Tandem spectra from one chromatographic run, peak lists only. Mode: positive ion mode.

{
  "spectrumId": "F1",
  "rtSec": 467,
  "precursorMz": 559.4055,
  "masses": [111.121,163.074,190.172,193.048,207.177,220.941,227.145,240.141,242.109,249.128,262.016,279.163,287.131,289.178,297.238,305.137,305.175,321.201,341.207,356.910,365.146,367.268,382.282,396.242,402.882,419.155,421.262,484.335,487.212,492.317,500.312,510.882,520.382,555.250,556.404,557.597],
  "heights": [65,81,77,71,100,54,69,82,81,65,53,66,66,56,53,53,93,97,53,60,62,57,59,54,66,56,62,62,59,66,65,74,57,69,77,60]
}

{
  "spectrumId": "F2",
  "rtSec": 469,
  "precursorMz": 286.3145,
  "masses": [129.124,133.101,141.953,145.929,151.114,168.135,171.137,179.045,182.102,190.122,201.111,213.091,217.906,220.934,233.224,235.060,236.206,238.942,241.896,243.123,254.195,257.129,263.126,266.163,268.294,269.302,274.220,280.195,284.296],
  "heights": [51,69,45,48,56,49,48,61,53,56,81,62,53,97,66,55,68,55,45,68,56,51,47,64,69,49,49,53,100]
}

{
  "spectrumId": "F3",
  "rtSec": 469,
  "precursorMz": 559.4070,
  "masses": [158.960,159.113,191.183,195.116,207.174,212.096,220.934,227.947,240.199,253.108,275.200,277.231,279.194,281.209,288.917,295.193,301.169,306.829,325.237,335.208,363.160,370.211,392.315,409.114,421.250,422.261,435.168,490.107,518.881,520.251,525.094,529.754,542.399,556.335,557.329,557.383],
  "heights": [46,50,72,47,60,65,74,58,69,58,46,51,59,45,53,46,45,50,55,55,46,69,72,62,100,49,58,65,47,67,47,46,55,35,87,54]
}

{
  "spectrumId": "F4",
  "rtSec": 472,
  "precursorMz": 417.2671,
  "masses": [119.071,131.056,185.046,186.065,207.173,211.105,227.139,241.001,244.107,275.113,279.189,281.034,291.109,295.147,298.082,309.165,326.224,331.671,349.186,350.890,351.903,365.092,369.254,370.183,373.164,377.123,384.284,390.226,414.334,415.242,415.280],
  "heights": [46,73,60,100,46,51,46,47,52,47,49,51,51,57,44,52,51,49,49,43,52,66,66,56,66,61,52,57,60,44,46]
}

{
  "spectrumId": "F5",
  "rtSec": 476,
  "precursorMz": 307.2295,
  "masses": [125.060,185.095,194.913,230.239,249.155,249.186,259.239,260.147,264.149,305.154,305.204,305.244],
  "heights": [15,20,15,16,14,19,16,15,25,100,22,17]
}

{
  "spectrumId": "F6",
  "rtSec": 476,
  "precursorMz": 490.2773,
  "masses": [149.058,156.062,158.961,187.110,187.998,190.168,194.999,203.139,217.022,231.094,233.056,252.876,271.166,273.139,283.123,288.924,295.188,316.179,319.123,353.269,354.267,368.133,373.106,381.192,408.135,419.190,424.242,437.291,458.327,467.659,486.187,487.281,487.330,487.958,488.226,488.290],
  "heights": [42,54,38,40,40,40,46,36,36,40,37,40,36,36,41,53,42,44,45,41,63,49,43,44,43,49,44,37,42,44,47,40,100,56,39,59]
}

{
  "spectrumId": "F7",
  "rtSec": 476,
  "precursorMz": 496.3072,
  "masses": [135.078,159.044,161.089,163.073,181.138,197.109,221.155,224.092,224.140,235.062,240.118,263.134,265.954,273.185,275.209,279.189,291.187,295.196,307.229,311.191,345.873,373.168,427.116,427.285,454.242,462.196,462.410,463.197,463.257,487.123,491.512,493.262,493.491,494.128,494.299,494.561],
  "heights": [2,3,3,3,3,3,3,3,3,3,2,2,2,2,2,5,3,2,2,3,3,3,4,2,2,2,3,2,3,3,2,3,3,2,100,21]
}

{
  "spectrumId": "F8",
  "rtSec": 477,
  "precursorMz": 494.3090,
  "masses": [108.058,121.060,175.154,177.000,189.168,211.065,216.144,219.141,226.949,242.285,279.196,288.915,296.161,304.185,309.159,309.197,323.240,327.195,335.685,341.049,353.271,358.912,368.672,408.220,425.227,429.201,435.163,448.265,457.114,458.230,459.327,461.213,491.274,491.325,492.265,492.356],
  "heights": [29,33,26,32,39,29,26,31,29,27,27,52,29,34,29,24,29,26,28,26,32,32,26,35,30,36,29,39,28,28,30,33,31,33,100,27]
}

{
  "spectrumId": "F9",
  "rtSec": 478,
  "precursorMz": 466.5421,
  "masses": [146.974,163.152,168.057,185.038,186.063,186.114,195.119,200.104,201.128,215.249,239.105,242.283,270.312,283.181,289.130,289.950,295.021,343.220,383.282,391.915,400.276,419.349,422.952,436.258,447.278,447.329,449.343,463.314,463.772,464.303,464.797],
  "heights": [50,63,64,53,53,50,71,99,59,66,66,47,53,53,79,56,57,70,57,50,53,56,54,53,53,66,71,100,54,54,66]
}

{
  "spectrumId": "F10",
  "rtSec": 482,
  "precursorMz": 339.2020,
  "masses": [142.080,149.019,151.097,159.175,167.034,168.976,171.079,217.189,227.171,236.281,243.107,259.284,273.205,278.953,279.191,280.201,281.204,296.054,296.164,297.189,301.009,307.665,314.165,337.129,337.200,337.262,337.293],
  "heights": [8,9,11,7,8,8,10,9,7,9,8,8,7,8,100,29,10,11,7,7,11,11,8,11,14,25,7]
}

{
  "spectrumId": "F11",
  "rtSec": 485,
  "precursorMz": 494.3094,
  "masses": [124.931,164.002,195.107,203.066,217.122,219.100,220.942,221.155,239.157,251.148,252.025,255.822,272.154,281.091,288.914,299.186,335.266,339.158,358.267,383.146,393.283,412.053,417.724,434.295,445.298,447.190,451.155,451.260,460.358,463.206,467.229,471.256,471.831,491.305,492.199,492.301],
  "heights": [39,33,42,32,40,34,33,38,34,37,35,38,38,41,38,37,32,34,42,37,38,33,32,37,39,37,33,33,38,34,37,33,35,56,33,100]
}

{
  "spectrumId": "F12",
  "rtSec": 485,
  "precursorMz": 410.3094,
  "masses": [157.018,165.085,165.167,167.104,220.939,252.857,254.992,278.162,284.082,287.103,296.867,297.124,342.889,348.328,367.225,371.176,376.169,376.347,389.263,396.300],
  "heights": [69,78,65,95,69,71,73,69,73,91,75,96,93,65,73,85,100,73,91,75]
}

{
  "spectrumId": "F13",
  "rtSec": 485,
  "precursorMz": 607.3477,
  "masses": [74.973,133.983,135.075,167.070,169.111,177.125,182.120,207.182,213.163,243.939,251.170,255.176,261.175,292.269,301.171,305.244,315.168,322.203,330.151,335.266,347.125,347.151,350.143,353.171,369.364,448.331,490.225,503.248,539.352,543.297,547.080,590.201,603.410,604.389,605.417,605.731],
  "heights": [65,79,75,59,72,63,60,85,76,56,59,93,65,75,100,74,76,59,74,62,78,65,60,88,60,63,62,57,59,66,69,62,71,62,72,62]
}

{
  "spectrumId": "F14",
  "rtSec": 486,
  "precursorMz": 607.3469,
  "masses": [103.040,185.117,201.148,207.171,215.100,225.146,229.069,238.945,241.147,255.113,269.106,282.182,301.171,305.927,313.281,317.211,331.193,410.334,426.311,453.306,481.268,488.280,511.337,519.374,543.140,549.262,552.120,555.343,570.173,573.330,592.384,597.297,604.385,604.797,605.378,605.423],
  "heights": [52,48,50,48,64,55,85,57,57,65,55,77,83,49,58,57,58,70,68,54,64,62,56,49,50,64,49,75,52,49,51,56,62,50,71,100]
}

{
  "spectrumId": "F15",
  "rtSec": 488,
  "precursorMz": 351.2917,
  "masses": [109.096,121.025,135.117,270.311,271.173,276.197,281.906,288.233,308.696,309.151,314.151,323.154,339.077,349.182,349.279],
  "heights": [24,20,32,22,28,21,20,24,23,29,25,22,28,100,35]
}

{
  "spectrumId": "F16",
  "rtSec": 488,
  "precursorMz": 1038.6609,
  "masses": [158.984,197.030,226.950,288.162,288.910,301.189,362.927,371.152,392.225,406.159,431.057,435.719,446.335,466.530,467.527,468.308,468.547,469.307,470.315,558.112,591.840,593.320,593.599,594.104,594.322,595.317,596.309,597.313,597.393,609.336,863.073,936.229,968.425,987.271,1011.950,1034.654],
  "heights": [6,6,5,5,5,6,5,5,5,6,7,6,5,23,8,100,5,22,13,5,6,80,6,5,28,32,9,5,5,5,6,6,6,6,6,5]
}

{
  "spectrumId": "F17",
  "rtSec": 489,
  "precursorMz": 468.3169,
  "masses": [146.101,156.966,178.124,179.228,211.070,214.256,217.207,217.955,242.282,260.070,260.211,264.910,266.948,277.174,301.213,307.942,338.678,345.255,348.692,353.136,377.298,384.237,385.166,393.259,404.320,414.987,418.221,466.307,466.354,466.534],
  "heights": [2,2,2,2,2,2,2,5,5,2,2,2,2,2,2,3,3,2,2,3,3,2,3,2,3,2,3,5,2,100]
}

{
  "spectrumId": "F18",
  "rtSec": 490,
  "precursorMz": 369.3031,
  "masses": [121.097,133.107,134.016,150.132,214.966,227.184,255.125,269.207,275.837,277.220,301.173,320.141,323.154,327.228,328.232,330.226,335.287,345.236,352.295,358.203,358.735,360.252],
  "heights": [18,21,20,23,18,26,22,20,23,17,19,18,22,100,42,19,19,41,18,17,19,23]
}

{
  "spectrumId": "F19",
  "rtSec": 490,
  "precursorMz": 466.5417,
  "masses": [151.094,153.095,185.052,188.102,200.166,203.106,207.139,207.172,214.249,216.059,239.202,263.148,280.885,283.174,339.250,340.714,342.226,360.290,362.932,366.230,392.699,397.327,398.105,423.218,423.322,428.203,431.290,435.209,450.331,452.234,453.314,461.700,463.057,463.297,464.218,464.289],
  "heights": [34,47,40,45,36,37,35,41,35,34,43,38,39,57,50,39,37,36,39,37,39,55,38,38,39,38,52,52,37,37,38,48,47,100,38,51]
}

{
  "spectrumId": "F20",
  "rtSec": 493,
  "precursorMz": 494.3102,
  "masses": [95.080,121.100,135.083,181.048,185.125,199.081,204.980,208.095,222.107,224.153,226.951,253.174,274.160,276.129,283.165,288.917,317.215,333.185,336.160,357.181,400.102,417.974,423.149,432.929,435.737,448.251,450.374,451.313,458.265,461.312,464.335,468.388,489.271,491.302,492.304,492.380],
  "heights": [45,40,38,45,50,35,36,40,45,40,58,35,40,36,64,100,34,39,34,38,36,34,38,36,43,43,39,36,36,37,35,38,36,52,89,40]
}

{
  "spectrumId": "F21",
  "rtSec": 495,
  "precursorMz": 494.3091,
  "masses": [79.875,121.102,133.085,140.064,163.142,173.079,183.115,191.108,206.072,221.153,222.160,224.951,225.146,226.186,268.068,277.088,288.926,299.183,311.234,356.907,377.286,395.224,395.718,405.226,408.779,428.245,439.279,446.202,448.251,448.778,461.363,464.279,468.336,491.356,492.293,492.558],
  "heights": [48,41,36,35,36,35,42,36,35,39,42,35,42,40,44,36,70,44,40,47,39,52,49,39,36,42,41,42,80,36,42,38,39,37,100,76]
}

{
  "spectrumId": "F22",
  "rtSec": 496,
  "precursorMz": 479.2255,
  "masses": [121.069,148.854,155.014,189.160,216.012,217.997,230.133,255.198,256.242,275.206,279.191,290.251,306.250,333.122,373.232,377.193,377.223,398.301,399.237,399.302,400.316,409.282,416.326,420.283,474.979,476.301,477.305,477.385],
  "heights": [34,39,45,40,34,49,34,31,43,34,52,38,32,31,100,40,46,28,24,43,39,30,40,33,31,54,58,32]
}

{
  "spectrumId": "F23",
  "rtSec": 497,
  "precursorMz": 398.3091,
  "masses": [144.085,151.077,161.054,161.135,173.094,183.096,187.118,188.943,191.103,205.201,236.205,259.938,279.059,307.858,315.101,348.324,361.219,395.714],
  "heights": [100,57,72,63,58,54,60,63,65,55,66,72,58,60,63,72,62,65]
}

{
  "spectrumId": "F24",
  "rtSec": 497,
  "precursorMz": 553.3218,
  "masses": [103.036,133.064,142.066,153.117,207.170,208.034,228.090,285.231,295.144,296.236,299.169,304.240,305.095,350.895,387.655,401.296,402.984,411.310,418.878,420.291,438.782,465.248,471.346,477.263,484.302,510.184,510.256,517.244,530.779,551.230,551.269,551.354,551.773],
  "heights": [49,57,55,43,48,49,44,42,43,44,54,44,44,61,61,48,50,56,38,56,52,56,50,48,46,51,42,42,50,40,67,100,58]
}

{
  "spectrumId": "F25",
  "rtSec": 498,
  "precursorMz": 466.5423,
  "masses": [174.138,227.046,242.152,262.909,265.104,279.192,309.155,328.918,332.941,379.097,398.304,399.307,415.153,418.298,419.337,424.234,430.413,432.307,463.271,463.343,464.184,464.286,464.355,464.780],
  "heights": [61,44,44,49,51,53,58,52,53,41,77,59,53,45,61,56,49,51,48,51,41,100,52,64]
}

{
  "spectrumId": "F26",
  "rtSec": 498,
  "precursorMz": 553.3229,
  "masses": [119.086,128.065,131.087,158.959,172.046,183.174,205.156,227.199,235.127,250.152,264.933,271.166,291.126,292.099,302.175,322.099,331.653,380.194,391.312,401.934,431.306,446.537,460.097,461.272,477.659,495.308,509.339,510.413,533.418,550.319,550.354,550.621,551.138,551.259,551.354,551.666],
  "heights": [41,52,52,57,42,53,64,57,42,44,44,51,47,50,52,48,55,47,45,51,73,63,41,42,45,47,45,42,51,44,49,63,52,100,70,44]
}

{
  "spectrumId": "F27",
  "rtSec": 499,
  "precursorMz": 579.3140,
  "masses": [63.890,107.050,148.124,191.177,201.076,207.101,217.104,240.917,252.996,265.944,273.184,278.102,284.206,289.170,289.911,290.142,305.247,334.122,346.276,372.145,373.898,389.899,437.228,442.039,448.174,453.202,521.252,524.287,536.305,549.087,549.233,555.341,556.185,564.288,576.323,577.245],
  "heights": [48,42,64,57,48,52,49,47,43,57,59,46,45,46,69,54,42,71,45,59,48,46,43,43,53,59,48,42,57,59,100,67,45,45,46,43]
}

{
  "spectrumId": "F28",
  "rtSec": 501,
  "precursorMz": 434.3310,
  "masses": [155.105,159.077,179.108,185.132,207.167,207.201,211.151,221.134,223.068,226.958,246.101,264.168,280.183,282.203,295.123,301.168,313.279,368.311,410.159,415.254,417.272,431.284,432.036],
  "heights": [87,100,78,82,60,67,73,63,77,62,63,68,67,68,77,68,70,93,58,52,87,60,63]
}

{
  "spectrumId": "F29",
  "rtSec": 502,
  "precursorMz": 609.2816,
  "masses": [179.095,301.172,475.211,476.218,477.222,477.262,478.233,479.230,485.224,486.199,486.237,499.209,500.223,503.238,505.256,515.245,515.275,516.233,521.251,522.253,531.236,533.239,548.232,549.249,550.252,551.256,552.258,559.226,560.234,561.242,577.242,578.249,591.259,606.378,607.261,607.362],
  "heights": [24,25,27,25,52,26,25,29,64,50,23,29,26,33,23,35,34,39,61,25,93,27,23,41,50,26,22,100,78,25,42,24,91,36,34,24]
}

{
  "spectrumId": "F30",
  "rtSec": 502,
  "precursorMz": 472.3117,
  "masses": [103.042,125.098,128.061,141.072,158.100,189.151,216.097,216.117,217.079,226.940,234.102,249.171,263.134,269.180,278.212,279.206,281.108,302.753,311.191,315.182,319.871,378.291,387.059,407.187,411.289,422.256,428.318,429.134,444.258,469.236,469.538,470.241,470.357],
  "heights": [75,88,67,70,61,68,74,65,81,72,98,93,81,70,79,70,67,77,65,68,65,74,90,70,61,65,63,100,44,79,84,81,65]
}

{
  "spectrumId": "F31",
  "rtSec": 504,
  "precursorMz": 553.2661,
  "masses": [133.087,164.115,209.040,209.150,213.109,226.960,249.256,255.972,263.126,264.723,265.965,277.221,279.140,286.069,295.225,325.158,327.128,362.273,369.231,385.277,395.204,397.292,397.721,404.241,415.308,420.198,467.174,504.259,512.981,533.285,536.385,550.252,550.397,551.111,551.266,551.353],
  "heights": [20,14,15,15,21,15,15,16,18,16,15,15,16,15,14,17,19,15,15,15,14,19,16,15,27,25,16,18,18,15,16,45,17,32,44,100]
}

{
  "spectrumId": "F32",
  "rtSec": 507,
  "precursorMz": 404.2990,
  "masses": [121.060,122.093,138.085,151.021,175.143,179.103,180.146,196.087,197.979,238.751,239.093,257.023,271.267,271.304,279.197,283.271,283.861,315.112,327.098,329.146,333.704,339.270,342.101,342.244,347.281,361.241,363.178,364.670,372.246,381.306,381.714,385.210,385.296,391.139,402.250,402.338],
  "heights": [25,25,27,30,25,25,36,27,28,39,29,31,35,25,100,43,47,26,31,26,46,25,34,27,49,32,26,33,30,30,30,30,27,35,35,55]
}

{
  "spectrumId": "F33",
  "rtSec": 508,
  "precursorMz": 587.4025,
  "masses": [121.104,151.116,159.115,171.113,173.074,187.148,192.067,201.035,203.174,233.117,234.127,276.085,277.101,279.192,280.204,291.208,292.196,293.211,294.221,329.176,331.186,334.203,347.092,391.155,407.279,413.655,434.466,531.321,549.402,582.706,584.346,584.391,584.870,585.140,585.326,585.385],
  "heights": [20,16,17,16,31,19,18,18,16,17,17,18,18,100,27,18,16,32,19,18,78,19,18,16,17,20,20,19,25,18,16,30,37,19,29,56]
}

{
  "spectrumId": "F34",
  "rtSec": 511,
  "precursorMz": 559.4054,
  "masses": [137.091,149.058,165.128,166.091,177.090,194.086,207.095,208.094,220.930,225.116,230.031,246.108,249.147,250.152,254.134,273.176,319.189,322.210,333.243,335.149,349.194,351.205,357.341,365.294,366.966,374.275,401.229,419.240,439.763,458.264,501.348,513.764,541.386,544.379,557.281,557.380],
  "heights": [5,4,4,5,5,5,14,4,4,5,4,4,4,4,5,5,4,4,6,4,12,4,4,4,4,4,5,6,4,5,4,4,5,4,4,100]
}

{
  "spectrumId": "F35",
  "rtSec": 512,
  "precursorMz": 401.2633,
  "masses": [121.066,122.065,123.120,165.128,171.991,177.071,179.178,232.094,258.154,259.163,279.196,281.213,282.215,282.247,299.203,300.227,307.244,314.084,315.168,320.669,339.290,340.288,343.228,355.252,356.256,359.338,360.282,363.728,369.219,373.259,378.783,381.329,382.319,384.206,384.331,399.210],
  "heights": [6,4,7,5,4,5,5,4,4,4,4,9,6,4,5,4,5,4,4,4,5,6,6,9,5,4,6,4,6,4,4,4,6,4,5,100]
}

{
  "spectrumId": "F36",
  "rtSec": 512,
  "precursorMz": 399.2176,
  "masses": [121.063,137.084,156.137,184.013,185.046,211.097,237.146,243.065,244.076,263.125,265.179,279.194,281.213,282.224,282.963,284.291,286.170,288.190,288.971,297.206,299.228,300.239,301.215,317.232,323.333,336.262,337.233,339.283,340.287,343.222,355.252,360.350,373.315,378.296,396.217,397.292],
  "heights": [47,41,52,43,53,38,34,39,38,40,38,34,41,53,34,37,36,51,36,50,38,34,46,45,42,49,42,100,66,42,54,37,35,57,48,38]
}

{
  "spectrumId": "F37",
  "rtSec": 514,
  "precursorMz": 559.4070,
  "masses": [186.900,187.107,196.059,233.153,239.927,243.132,244.051,245.060,245.113,249.161,254.067,288.920,289.185,289.214,302.182,307.183,321.203,322.200,334.250,340.303,347.151,350.294,371.916,373.257,377.150,421.256,421.332,424.916,427.845,483.129,515.100,521.167,535.329,557.121,557.338,557.380],
  "heights": [14,18,15,16,15,17,14,17,18,15,14,14,18,14,15,31,37,14,17,17,15,19,14,17,16,46,20,14,15,15,14,16,15,16,33,100]
}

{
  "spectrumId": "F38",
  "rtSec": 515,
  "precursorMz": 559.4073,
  "masses": [95.086,99.078,115.080,163.073,181.018,185.089,189.022,193.088,207.107,209.039,209.108,211.137,220.931,223.131,229.152,233.223,239.077,279.182,288.923,289.180,293.143,298.167,299.154,307.190,352.885,371.151,385.314,417.240,423.758,425.874,430.214,431.301,455.267,484.249,557.372,557.487],
  "heights": [25,20,23,24,20,19,19,26,28,19,19,23,38,25,22,24,23,19,27,33,21,25,24,28,19,19,20,22,22,23,20,19,41,21,100,38]
}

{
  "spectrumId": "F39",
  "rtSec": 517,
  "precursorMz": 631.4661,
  "masses": [133.084,149.092,154.047,186.046,189.157,212.060,226.948,263.118,288.917,314.274,315.118,333.234,335.225,337.152,345.155,347.165,350.243,421.254,430.909,434.272,437.195,448.904,466.007,488.274,494.313,538.039,548.346,560.951,573.936,589.832,598.181,610.378,610.978,628.383,629.350,629.413],
  "heights": [35,35,35,33,43,32,100,33,35,36,36,40,41,31,37,41,36,31,43,34,32,31,32,33,32,34,46,37,34,34,31,33,33,53,42,96]
}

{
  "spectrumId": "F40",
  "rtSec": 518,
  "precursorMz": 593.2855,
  "masses": [145.095,165.095,172.103,187.166,224.122,233.168,237.111,257.218,265.101,303.223,311.356,319.216,323.225,326.245,334.213,335.127,340.181,351.817,399.201,405.181,408.782,420.735,437.211,442.241,451.230,459.216,461.234,476.719,493.249,505.219,506.217,521.230,525.286,533.253,534.250,590.408],
  "heights": [41,57,45,47,60,47,47,47,55,50,44,47,51,53,51,46,43,44,45,52,59,43,48,49,47,45,72,52,51,55,48,47,80,100,51,84]
}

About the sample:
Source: Cyanobacteria
MS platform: maXis
Preparation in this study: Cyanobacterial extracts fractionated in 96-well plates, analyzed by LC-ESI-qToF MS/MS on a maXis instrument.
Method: LC-ESI-qToF MS/MS, maXis
Dataset: Cyanobacteria
